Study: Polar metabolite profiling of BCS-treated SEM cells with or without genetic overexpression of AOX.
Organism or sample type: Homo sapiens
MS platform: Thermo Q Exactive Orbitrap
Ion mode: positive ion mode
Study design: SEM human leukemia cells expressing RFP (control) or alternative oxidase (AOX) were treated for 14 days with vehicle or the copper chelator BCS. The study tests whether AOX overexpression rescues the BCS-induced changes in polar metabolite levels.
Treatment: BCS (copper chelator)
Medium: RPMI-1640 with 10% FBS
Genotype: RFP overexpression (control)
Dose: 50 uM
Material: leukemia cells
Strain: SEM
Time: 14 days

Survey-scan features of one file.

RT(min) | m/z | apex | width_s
9.62 | 213.098 | 6.2e5 | 15
9.67 | 124.999 | 1.0e6 | 6
9.69 | 399.142 | 7.0e6 | 15
9.69 | 156.042 | 3.3e6 | 10
9.72 | 339.106 | 9.2e6 | 10
9.72 | 114.091 | 1.3e6 | 19
9.72 | 130.159 | 7.9e5 | 119
9.72 | 395.158 | 7.1e5 | 12
9.74 | 184.073 | 3.7e8 | 18
9.74 | 367.137 | 4.4e7 | 9
9.74 | 206.055 | 2.3e6 | 13
9.74 | 131.117 | 1.7e6 | 15
9.74 | 427.103 | 1.4e6 | 9
9.74 | 185.070 | 1.3e6 | 13
9.74 | 389.119 | 7.2e5 | 9
9.77 | 124.999 | 1.9e6 | 7
9.77 | 159.076 | 9.6e5 | 16
9.77 | 176.103 | 9.4e5 | 16
9.79 | 184.062 | 1.1e6 | 13
9.79 | 139.055 | 9.8e5 | 10
9.79 | 134.044 | 7.4e5 | 7
9.81 | 262.050 | 8.1e6 | 19
9.84 | 688.127 | 3.2e6 | 10
9.84 | 131.118 | 1.6e6 | 16
9.91 | 505.068 | 5.0e7 | 12
9.91 | 508.071 | 6.7e6 | 12
9.94 | 173.020 | 6.7e6 | 10
9.94 | 527.050 | 1.3e6 | 13
9.96 | 98.984 | 1.9e6 | 13
9.99 | 195.002 | 7.7e5 | 10
10.01 | 477.078 | 6.5e5 | 16
10.04 | 189.196 | 1.1e6 | 69
10.04 | 250.091 | 1.1e6 | 12
10.06 | 166.071 | 1.6e7 | 13
10.06 | 489.113 | 9.4e5 | 10
10.11 | 148.060 | 6.5e6 | 8
10.11 | 428.034 | 5.8e6 | 14
10.11 | 130.050 | 3.6e6 | 14
10.14 | 296.063 | 2.3e6 | 12
10.14 | 210.060 | 7.9e5 | 17
10.14 | 245.112 | 6.9e5 | 14
10.16 | 136.061 | 7.1e5 | 56
10.19 | 74.096 | 2.2e6 | 472
10.19 | 608.087 | 1.5e6 | 12
10.19 | 204.086 | 8.6e5 | 12
10.31 | 249.045 | 1.1e6 | 12
10.34 | 231.097 | 8.0e5 | 14
10.39 | 88.112 | 7.0e5 | 125
10.47 | 142.026 | 1.9e6 | 17
10.54 | 130.050 | 4.3e6 | 11
10.54 | 147.076 | 1.2e6 | 11
10.59 | 263.123 | 4.7e6 | 9
10.62 | 184.073 | 2.7e7 | 15
10.62 | 148.060 | 6.3e6 | 11
10.62 | 505.068 | 8.3e5 | 9
10.64 | 223.074 | 7.0e5 | 11
10.67 | 203.052 | 4.7e6 | 9
10.67 | 244.078 | 1.3e6 | 9
10.82 | 447.065 | 6.8e5 | 9
10.90 | 273.036 | 6.7e5 | 15
10.92 | 231.010 | 1.2e6 | 9
10.95 | 365.080 | 8.9e5 | 15
10.95 | 210.060 | 7.5e5 | 9
11.00 | 737.989 | 7.8e5 | 11
11.02 | 508.001 | 1.3e7 | 15
11.05 | 529.970 | 3.6e6 | 14
11.05 | 570.995 | 1.6e6 | 14
11.05 | 405.007 | 9.8e5 | 12
11.08 | 136.061 | 1.8e6 | 11
11.10 | 291.129 | 9.2e5 | 11
11.15 | 136.061 | 1.9e6 | 27
11.18 | 706.008 | 7.8e5 | 11
11.20 | 177.050 | 1.4e7 | 12
11.20 | 134.044 | 1.1e7 | 12
11.20 | 159.040 | 1.9e6 | 12
11.20 | 88.039 | 6.1e5 | 12
11.23 | 199.032 | 9.3e6 | 12
11.23 | 375.073 | 7.3e5 | 9
11.23 | 215.006 | 6.6e5 | 11
11.35 | 327.078 | 1.4e6 | 11
11.38 | 305.097 | 2.0e6 | 11
11.38 | 277.102 | 7.2e5 | 11
11.38 | 350.154 | 6.1e5 | 9
11.51 | 242.641 | 9.5e5 | 14
12.04 | 484.974 | 7.1e5 | 17
12.04 | 444.029 | 6.2e5 | 18
12.15 | 88.075 | 7.4e5 | 491
12.17 | 148.060 | 8.1e5 | 6
12.45 | 306.092 | 1.0e7 | 9
12.45 | 328.073 | 7.8e6 | 11
12.45 | 263.087 | 2.3e6 | 9
12.45 | 633.155 | 1.9e6 | 9
12.45 | 344.047 | 1.4e6 | 12
12.45 | 148.060 | 7.0e5 | 12
12.50 | 133.097 | 2.3e6 | 14
12.50 | 116.070 | 1.2e6 | 15
12.78 | 161.128 | 6.7e5 | 19
12.99 | 523.996 | 9.8e5 | 19
13.61 | 155.127 | 3.8e6 | 17
13.61 | 137.103 | 2.0e6 | 17
13.61 | 130.086 | 9.9e5 | 17
13.61 | 147.112 | 8.5e5 | 17
13.66 | 322.075 | 2.5e6 | 12
13.66 | 344.057 | 1.4e6 | 12
14.10 | 175.118 | 3.8e7 | 20
14.13 | 185.127 | 1.7e7 | 22
14.13 | 184.123 | 7.9e5 | 20
17.41 | 165.087 | 1.0e6 | 33
17.82 | 130.957 | 9.6e5 | 6
17.84 | 74.096 | 1.2e6 | 9
17.89 | 128.946 | 7.0e5 | 10
17.92 | 128.947 | 1.4e6 | 12
17.97 | 128.948 | 1.8e6 | 15
17.99 | 906.769 | 2.0e6 | 22
17.99 | 844.765 | 1.6e6 | 21
17.99 | 731.746 | 8.2e5 | 18
17.99 | 976.659 | 6.7e5 | 19
17.99 | 694.840 | 6.2e5 | 22
17.99 | 939.743 | 6.2e5 | 19
18.01 | 128.953 | 2.8e8 | 31
18.01 | 274.909 | 8.8e7 | 26
18.01 | 340.880 | 5.2e7 | 25
18.01 | 446.844 | 2.7e7 | 23
18.01 | 486.837 | 1.7e7 | 23
18.01 | 592.800 | 6.4e6 | 23
18.01 | 636.787 | 6.1e6 | 23
18.01 | 464.880 | 4.7e6 | 23
18.01 | 570.843 | 4.7e6 | 23
18.01 | 420.865 | 3.5e6 | 23
18.01 | 764.729 | 3.1e6 | 22
18.01 | 354.893 | 2.6e6 | 25
18.01 | 782.767 | 2.5e6 | 22
18.01 | 526.882 | 2.5e6 | 23
18.01 | 698.758 | 2.4e6 | 21
18.01 | 716.823 | 1.9e6 | 21
18.01 | 760.784 | 1.8e6 | 22
18.01 | 561.825 | 1.0e6 | 16
18.01 | 791.785 | 1.0e6 | 15
18.01 | 342.884 | 1.0e6 | 26
18.01 | 833.779 | 9.8e5 | 15
18.01 | 875.767 | 9.6e5 | 19
18.01 | 729.787 | 9.5e5 | 16
18.01 | 687.794 | 9.3e5 | 19
18.01 | 623.823 | 9.2e5 | 23
18.01 | 780.794 | 9.0e5 | 21
18.01 | 932.699 | 8.9e5 | 22
18.01 | 519.837 | 8.8e5 | 21
18.01 | 656.798 | 7.9e5 | 21
18.01 | 709.776 | 7.8e5 | 15
18.01 | 425.866 | 7.2e5 | 22
18.01 | 917.760 | 7.2e5 | 18
18.01 | 771.775 | 6.7e5 | 16
18.01 | 610.859 | 6.5e5 | 23
18.01 | 948.757 | 6.2e5 | 16
18.01 | 853.783 | 6.2e5 | 19
18.04 | 380.872 | 3.4e7 | 23
18.04 | 168.945 | 3.3e7 | 29
18.04 | 658.770 | 7.0e6 | 23
18.04 | 508.844 | 6.1e6 | 23
18.04 | 826.733 | 1.9e6 | 19
18.04 | 928.753 | 1.7e6 | 22
18.04 | 212.935 | 1.6e6 | 29
18.04 | 954.675 | 1.3e6 | 21
18.04 | 990.751 | 1.2e6 | 21
18.04 | 718.796 | 1.2e6 | 18
18.04 | 645.806 | 1.0e6 | 18
18.04 | 711.749 | 9.8e5 | 22
18.04 | 583.807 | 9.2e5 | 18
18.04 | 603.817 | 9.1e5 | 21
18.04 | 870.693 | 8.7e5 | 19
18.04 | 727.815 | 8.2e5 | 21
18.04 | 594.800 | 7.4e5 | 21
18.04 | 813.768 | 6.9e5 | 23
18.04 | 811.795 | 6.8e5 | 21
18.04 | 572.801 | 6.5e5 | 16
18.04 | 466.839 | 6.2e5 | 21
18.06 | 234.917 | 9.5e7 | 28
18.06 | 552.810 | 1.6e7 | 23
18.06 | 402.880 | 1.1e7 | 26
18.06 | 314.901 | 6.6e6 | 23
18.06 | 614.804 | 6.2e6 | 22
18.06 | 592.826 | 5.3e6 | 23
18.06 | 654.824 | 4.2e6 | 22
18.06 | 676.803 | 4.1e6 | 22
18.06 | 252.927 | 3.0e6 | 28
18.06 | 804.752 | 2.5e6 | 22
18.06 | 738.806 | 2.5e6 | 19
18.06 | 128.948 | 1.8e6 | 19
18.06 | 742.751 | 1.7e6 | 23
18.06 | 358.891 | 1.5e6 | 25
18.06 | 128.957 | 1.4e6 | 31
18.06 | 541.818 | 1.2e6 | 21
18.06 | 665.816 | 1.1e6 | 21
18.06 | 707.804 | 1.1e6 | 19
18.06 | 634.814 | 1.0e6 | 22
18.06 | 749.792 | 9.5e5 | 18
18.06 | 696.813 | 9.4e5 | 22
18.06 | 848.710 | 8.6e5 | 22
18.06 | 864.775 | 8.3e5 | 21
18.06 | 667.789 | 7.6e5 | 18
